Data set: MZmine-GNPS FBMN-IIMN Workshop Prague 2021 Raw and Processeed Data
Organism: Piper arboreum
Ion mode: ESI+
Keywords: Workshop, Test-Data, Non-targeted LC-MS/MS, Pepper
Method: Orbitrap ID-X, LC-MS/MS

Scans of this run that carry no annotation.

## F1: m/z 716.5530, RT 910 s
83.0858 / 2
85.1021 / 2
87.0450 / 11
89.0607 / 100
95.0866 / 5
97.1021 / 2
109.1025 / 3
117.0923 / 2
121.1023 / 1
131.0717 / 2
133.0876 / 44
177.1145 / 4
573.4949 / 2
575.5109 / 3

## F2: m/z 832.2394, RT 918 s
91.0581 / 24
149.0465 / 54
167.0572 / 22
221.0872 / 65
225.0458 / 39
239.0977 / 48
268.9818 / 21
281.0546 / 44
285.0130 / 71
299.0652 / 100
344.9801 / 34
355.0737 / 79
359.0328 / 51
418.9993 / 19

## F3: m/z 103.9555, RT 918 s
58.0652 / 35
59.0729 / 8
60.0809 / 100
62.9292 / 52

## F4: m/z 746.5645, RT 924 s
87.0451 / 12
89.0607 / 100
95.0861 / 2
133.0877 / 41
144.8264 / 2
177.1148 / 4
184.0751 / 4
247.1335 / 3
465.2177 / 8
466.2195 / 13
521.3160 / 10
522.3194 / 26
534.1171 / 3
631.7980 / 2

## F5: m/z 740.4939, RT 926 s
91.0559 / 23
93.0716 / 47
95.0874 / 46
105.0718 / 29
109.1034 / 23
121.1037 / 17
147.1198 / 61
161.1361 / 29
171.1206 / 43
189.1313 / 19
207.1425 / 37
281.1813 / 50
337.2808 / 100
543.4169 / 37

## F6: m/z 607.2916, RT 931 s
89.9664 / 6
168.0797 / 7
315.0546 / 7
462.2428 / 6
520.1306 / 8
534.2574 / 100
536.2733 / 57
561.6855 / 8

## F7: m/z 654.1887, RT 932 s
494.1523 / 17
503.2422 / 1
504.2469 / 10
505.2495 / 2
521.1360 / 10
522.1406 / 4
522.2568 / 6
537.1709 / 3
548.2368 / 3
565.2443 / 12
566.2475 / 100
594.0579 / 1
594.1678 / 32
608.2585 / 3

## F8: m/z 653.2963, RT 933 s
283.2629 / 2
494.1524 / 6
503.2467 / 2
504.2465 / 10
505.2497 / 2
521.1346 / 2
521.2562 / 1
522.2574 / 7
537.1715 / 1
548.2360 / 4
565.2441 / 12
566.2472 / 100
594.1667 / 11
608.2581 / 3

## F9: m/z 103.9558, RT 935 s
58.0649 / 30
59.0729 / 6
60.0805 / 100
62.9288 / 51

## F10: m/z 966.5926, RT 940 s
163.1118 / 8
166.1168 / 4
181.0504 / 9
209.1186 / 48
219.1766 / 19
237.1137 / 100
240.0286 / 6
293.1763 / 13
418.0139 / 6

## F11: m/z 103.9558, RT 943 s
58.0653 / 27
59.0733 / 6
60.0809 / 100
62.9292 / 46

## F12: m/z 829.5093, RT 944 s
243.0840 / 7
333.2020 / 13
335.2577 / 6
465.2104 / 20
505.2393 / 7
519.2922 / 100
520.2936 / 5
551.2817 / 19
701.4195 / 7
703.4005 / 22
743.4329 / 53
783.4631 / 31
811.4848 / 6
829.5045 / 35

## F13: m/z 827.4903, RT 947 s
243.0848 / 15
332.1902 / 21
425.1814 / 22
519.2928 / 100
520.2957 / 57
521.2996 / 49
532.2590 / 17
533.2631 / 18
550.2651 / 13
551.2803 / 73
703.4028 / 65
743.4342 / 12
783.4605 / 18
811.4866 / 49

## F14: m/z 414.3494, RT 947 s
69.0695 / 3
83.0853 / 2
95.0852 / 4
109.1007 / 2
150.0675 / 18
151.0753 / 100
152.0811 / 10
164.0827 / 3
165.0909 / 5
177.0913 / 5
189.0913 / 2
191.1068 / 22
192.1105 / 3
205.1225 / 4

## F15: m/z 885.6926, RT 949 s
115.8812 / 5
148.9884 / 7
454.3417 / 100
601.2494 / 14
826.6443 / 12

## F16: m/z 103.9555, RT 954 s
58.0649 / 23
59.0728 / 9
60.0805 / 100
62.9288 / 37

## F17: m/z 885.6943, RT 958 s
172.0491 / 6
213.0883 / 2
305.2823 / 5
454.3411 / 100
547.2343 / 2
557.8386 / 2
588.3651 / 3
602.3901 / 5
603.3961 / 11
702.8720 / 2
716.8959 / 2
747.6780 / 2
885.6860 / 26

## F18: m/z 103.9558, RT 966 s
58.0649 / 24
60.0805 / 100
62.9288 / 40

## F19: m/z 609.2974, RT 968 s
282.2764 / 3
435.2484 / 3
460.2204 / 6
461.2262 / 13
462.2297 / 20
463.2381 / 10
494.2546 / 3
522.2479 / 6
547.2697 / 6
548.2732 / 12
549.2755 / 100
550.2780 / 17
577.2686 / 6
609.2968 / 98

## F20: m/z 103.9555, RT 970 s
58.0652 / 26
59.0732 / 8
60.0809 / 100
62.9292 / 37

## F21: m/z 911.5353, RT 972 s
97.0283 / 1
97.9535 / 1
127.0387 / 1
303.3525 / 2
340.8381 / 2
347.0942 / 4
405.1368 / 4
465.2087 / 14
525.3387 / 10
557.0754 / 2
627.2612 / 65
687.3914 / 39
749.4796 / 24
911.5309 / 100

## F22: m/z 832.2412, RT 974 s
91.0569 / 22
149.0445 / 60
167.0552 / 23
221.0843 / 59
225.0430 / 28
239.0950 / 45
268.9784 / 25
281.0515 / 40
285.0098 / 76
299.0617 / 100
341.0174 / 21
344.9759 / 32
355.0695 / 81
359.0279 / 47

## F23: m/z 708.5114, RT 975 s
89.0603 / 7
133.0869 / 3
367.9729 / 3
383.1468 / 5
384.1489 / 6
439.2101 / 15
440.2133 / 28
495.2730 / 58
496.2768 / 100
551.3383 / 13
552.3405 / 46
552.4167 / 3
560.2967 / 3
608.3995 / 8

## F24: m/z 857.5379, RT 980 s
98.0680 / 2
119.0854 / 2
284.8194 / 4
361.2358 / 34
382.1929 / 3
417.2623 / 3
481.2033 / 14
500.3252 / 3
519.2941 / 59
579.2118 / 2
579.3149 / 76
695.4827 / 6
759.4302 / 27
857.5374 / 100

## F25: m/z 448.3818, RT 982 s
69.0696 / 8
125.8835 / 7
147.1720 / 6
164.0827 / 26
165.0901 / 100
166.0940 / 99
167.0964 / 45
168.0994 / 6
170.9643 / 5
205.1231 / 7
428.0576 / 6
440.0626 / 5
448.3822 / 10

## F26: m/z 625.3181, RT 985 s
107.9901 / 5
463.2352 / 7
537.2684 / 6
547.8441 / 6
563.2930 / 25
564.2950 / 12
565.2977 / 100
597.2950 / 10
625.3165 / 96

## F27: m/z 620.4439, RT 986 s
459.2207 / 100
460.2292 / 11
461.2368 / 9
473.2365 / 4
487.2189 / 7
488.2588 / 4
519.2437 / 56
533.2620 / 5
545.2583 / 6
560.2811 / 11
561.2898 / 77
577.2815 / 3
588.2771 / 14
605.2800 / 10

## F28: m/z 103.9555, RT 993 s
58.0648 / 19
59.0728 / 9
60.0805 / 100
62.9286 / 15

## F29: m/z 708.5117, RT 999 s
89.0608 / 20
133.0878 / 12
177.1141 / 1
231.0425 / 1
268.8608 / 1
383.1474 / 7
439.2105 / 31
495.2734 / 100
551.3375 / 36
607.4019 / 5
708.5062 / 10

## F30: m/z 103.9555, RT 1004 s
58.0648 / 22
59.0727 / 6
60.0804 / 100
62.9287 / 18

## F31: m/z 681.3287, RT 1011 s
479.2437 / 2
492.2134 / 2
496.2677 / 4
501.2280 / 2
503.2431 / 39
504.2472 / 2
521.2896 / 1
549.2846 / 36
565.2743 / 2
575.2643 / 11
576.2721 / 3
593.2747 / 100
607.2903 / 8
635.2851 / 9

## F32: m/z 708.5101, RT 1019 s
89.0606 / 6
133.0877 / 3
383.1464 / 4
439.2099 / 28
495.1498 / 2
495.1887 / 3
495.2726 / 100
551.3361 / 34
607.4003 / 5
708.5045 / 9

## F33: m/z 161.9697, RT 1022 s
50.3292 / 44
71.5737 / 35
123.5777 / 37
146.0967 / 98
147.1041 / 100
149.7773 / 55
149.7879 / 54

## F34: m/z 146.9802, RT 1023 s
64.9270 / 100
79.0539 / 3
82.9375 / 1
95.0489 / 1
105.9535 / 16
123.9641 / 10
132.0679 / 1
146.9801 / 1

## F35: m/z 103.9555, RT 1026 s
58.0649 / 23
59.0727 / 7
60.0805 / 100
62.9288 / 10

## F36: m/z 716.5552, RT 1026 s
87.0452 / 10
89.0608 / 100
95.0866 / 3
109.1017 / 2
133.0878 / 49
135.9520 / 2
177.1150 / 4
672.3219 / 3

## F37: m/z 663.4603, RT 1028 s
79.9659 / 2
327.0787 / 3
383.1409 / 15
439.2025 / 52
495.2653 / 100
498.9547 / 2
551.3275 / 10
663.4636 / 95

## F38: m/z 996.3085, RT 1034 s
149.0450 / 35
268.9797 / 38
281.0523 / 30
285.0107 / 100
286.0110 / 43
287.0083 / 34
299.0629 / 56
341.0193 / 30
355.0701 / 63
356.0708 / 26
357.0685 / 31
359.0289 / 68
360.0302 / 34
361.0256 / 34

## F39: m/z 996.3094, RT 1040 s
149.0447 / 26
167.0551 / 10
223.0639 / 15
225.0433 / 23
227.0222 / 9
268.9789 / 27
281.0522 / 26
285.0104 / 100
299.0621 / 64
303.0197 / 8
324.9877 / 10
341.0183 / 25
355.0698 / 72
359.0285 / 81

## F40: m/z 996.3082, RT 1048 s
149.0447 / 27
167.0555 / 10
223.0640 / 11
225.0432 / 24
227.0223 / 9
268.9786 / 30
281.0517 / 29
285.0101 / 100
299.0621 / 70
303.0206 / 9
324.9867 / 9
341.0180 / 25
355.0697 / 72
359.0283 / 82

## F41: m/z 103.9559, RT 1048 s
58.0650 / 16
59.0728 / 4
60.0805 / 100
62.9288 / 11

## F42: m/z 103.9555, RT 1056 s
58.0650 / 29
60.0806 / 100
62.9289 / 10
98.0338 / 4

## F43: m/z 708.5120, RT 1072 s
327.0854 / 1
383.1496 / 6
439.1388 / 1
439.2133 / 29
495.1505 / 3
495.1888 / 5
495.2769 / 100
495.3688 / 1
496.2795 / 1
497.2832 / 1
551.2367 / 1
551.3406 / 36
607.4048 / 6

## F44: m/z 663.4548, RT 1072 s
327.0779 / 4
383.1407 / 17
439.2032 / 55
495.2655 / 100
551.3279 / 11
663.4641 / 5

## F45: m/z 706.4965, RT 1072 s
327.0854 / 1
383.1498 / 6
439.1395 / 1
439.2133 / 31
495.1506 / 3
495.1889 / 5
495.2769 / 100
551.2361 / 1
551.3406 / 33
607.4051 / 5

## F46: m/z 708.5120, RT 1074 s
327.0838 / 1
383.1474 / 6
439.2108 / 30
495.1479 / 3
495.1884 / 3
495.2739 / 100
496.2773 / 3
497.2807 / 4
551.3378 / 36
553.3445 / 1
607.4012 / 6

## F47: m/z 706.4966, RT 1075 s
327.0837 / 1
383.1472 / 6
439.1363 / 1
439.2107 / 31
495.1480 / 3
495.1884 / 3
495.2738 / 100
551.3378 / 31
607.4012 / 5

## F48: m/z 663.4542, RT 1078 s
327.0777 / 5
383.1406 / 18
439.2029 / 58
495.2651 / 100
551.3274 / 12
663.4629 / 3

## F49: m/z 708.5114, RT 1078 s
383.1469 / 4
384.1503 / 4
439.2103 / 17
440.2137 / 26
495.1473 / 1
495.1891 / 2
495.2733 / 48
496.1467 / 2
496.1889 / 2
496.2769 / 100
551.3372 / 12
552.3405 / 40
607.4017 / 1
608.4040 / 8

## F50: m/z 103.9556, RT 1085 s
58.0650 / 26
59.0729 / 7
60.0806 / 100
62.9289 / 11

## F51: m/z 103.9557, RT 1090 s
58.0649 / 21
60.0805 / 100
62.9287 / 40

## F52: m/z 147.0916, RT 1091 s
64.9270 / 100
105.9535 / 16
123.9642 / 10
147.0915 / 2

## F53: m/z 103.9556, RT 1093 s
58.0653 / 24
59.0731 / 6
60.0809 / 100
62.9292 / 91

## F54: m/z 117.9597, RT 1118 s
58.0649 / 100
59.0727 / 62
59.9300 / 5
72.9370 / 2
76.9327 / 15
94.9433 / 8
95.0489 / 1

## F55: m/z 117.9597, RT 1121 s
55.9345 / 1
58.0653 / 100
59.0731 / 65
59.9304 / 7
70.0652 / 1
72.9374 / 2
76.9332 / 17
90.9479 / 1
94.9439 / 9

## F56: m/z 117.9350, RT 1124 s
55.9342 / 1
57.9346 / 1
58.0648 / 100
59.0727 / 68
59.9300 / 12
71.9288 / 1
72.9367 / 3
76.9326 / 29
90.9475 / 2
94.9432 / 13

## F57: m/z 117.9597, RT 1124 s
58.0648 / 100
59.0726 / 66
59.9299 / 10
72.9367 / 2
76.9325 / 24
90.9472 / 1
94.9430 / 12
95.0487 / 1

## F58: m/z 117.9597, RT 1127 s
57.9347 / 1
58.0649 / 100
59.0727 / 65
59.9300 / 11
72.9368 / 2
76.9327 / 24
90.9475 / 1
94.9433 / 13
117.9592 / 1

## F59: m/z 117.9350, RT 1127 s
55.9343 / 1
57.9345 / 1
58.0649 / 100
59.0727 / 62
59.9300 / 11
71.9290 / 1
72.9368 / 3
76.9327 / 28
90.9474 / 1
94.9432 / 14

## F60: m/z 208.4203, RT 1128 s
55.9341 / 63
56.9419 / 8
72.9368 / 100
84.9593 / 78
90.9473 / 60
102.9699 / 16
113.9633 / 89
115.9633 / 8
130.9662 / 8
131.9738 / 12
144.9231 / 11
163.8857 / 7
164.9308 / 6
180.8888 / 12

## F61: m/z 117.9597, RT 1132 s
57.9346 / 1
58.0649 / 100
59.0727 / 69
59.9300 / 12
71.9289 / 1
72.9368 / 3
76.9327 / 25
90.9473 / 1
94.9432 / 13

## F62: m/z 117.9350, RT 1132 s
55.9342 / 1
57.9346 / 2
58.0649 / 100
59.0727 / 66
59.9300 / 12
71.9290 / 1
72.9369 / 3
75.9450 / 1
76.9326 / 28
90.9474 / 1
94.9432 / 14

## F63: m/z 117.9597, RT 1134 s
55.9342 / 1
57.9346 / 1
58.0649 / 100
59.0727 / 69
59.9300 / 10
72.9368 / 3
76.9326 / 26
90.9472 / 1
94.9432 / 13

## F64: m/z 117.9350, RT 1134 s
57.9349 / 2
58.0653 / 100
59.0731 / 64
59.9304 / 13
71.9295 / 1
72.9373 / 3
75.9456 / 1
76.9331 / 29
90.9480 / 1
94.9438 / 15

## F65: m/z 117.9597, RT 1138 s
55.9342 / 1
57.9346 / 2
58.0649 / 100
59.0727 / 65
59.9300 / 10
71.9291 / 1
72.9369 / 2
76.9327 / 25
90.9473 / 1
94.9433 / 13

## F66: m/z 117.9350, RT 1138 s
55.9345 / 1
57.9349 / 2
58.0653 / 100
59.0731 / 66
59.9304 / 13
72.9373 / 3
75.9456 / 1
76.9331 / 28
90.9480 / 2
94.9438 / 15

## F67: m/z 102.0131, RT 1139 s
56.9645 / 100
58.0648 / 2
60.9574 / 2
70.0123 / 1
74.9749 / 1
78.9967 / 3
79.0175 / 4
97.0072 / 2

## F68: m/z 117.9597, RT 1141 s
57.9346 / 2
58.0649 / 100
59.0728 / 67
59.9300 / 9
72.9369 / 2
76.9327 / 23
90.9474 / 1
94.9433 / 12

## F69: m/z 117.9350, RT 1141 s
55.9345 / 1
57.9350 / 2
58.0653 / 100
59.0731 / 66
59.9304 / 13
71.9294 / 1
72.9373 / 3
76.9331 / 28
90.9481 / 1
94.9438 / 14

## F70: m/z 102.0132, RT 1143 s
56.9646 / 100
58.0649 / 2
59.9299 / 1
60.9574 / 2
70.0123 / 2
74.9751 / 2
78.9967 / 4
79.0176 / 3
88.0226 / 1
97.0073 / 3

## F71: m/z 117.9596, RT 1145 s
57.9346 / 2
58.0649 / 100
59.0727 / 68
59.9300 / 11
71.9290 / 1
72.9368 / 2
76.9326 / 22
90.9474 / 1
94.9432 / 12

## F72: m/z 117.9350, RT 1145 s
57.9346 / 2
58.0649 / 100
59.0727 / 68
59.9300 / 12
72.9369 / 3
75.9450 / 1
76.9327 / 25
90.9475 / 1
94.9433 / 14

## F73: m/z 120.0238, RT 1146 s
55.9343 / 5
58.0649 / 6
59.0729 / 5
59.9300 / 8
60.9378 / 3
60.9862 / 11
61.9275 / 19
65.0384 / 4
77.9402 / 7
78.9302 / 45
78.9966 / 100
96.9408 / 20
97.0072 / 80
120.0232 / 5

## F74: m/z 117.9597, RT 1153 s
57.9346 / 2
58.0649 / 100
59.0727 / 67
59.9300 / 8
72.9368 / 2
76.9326 / 19
90.9473 / 1
94.9432 / 10

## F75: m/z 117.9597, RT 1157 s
57.9346 / 2
58.0649 / 100
59.0727 / 66
59.9300 / 8
72.9369 / 2
76.9327 / 16
90.9473 / 1
94.9433 / 8

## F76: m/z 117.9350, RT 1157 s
57.9346 / 2
58.0649 / 100
59.0727 / 70
59.9300 / 9
72.9368 / 2
75.9450 / 1
76.9327 / 21
90.9474 / 1
94.9433 / 10
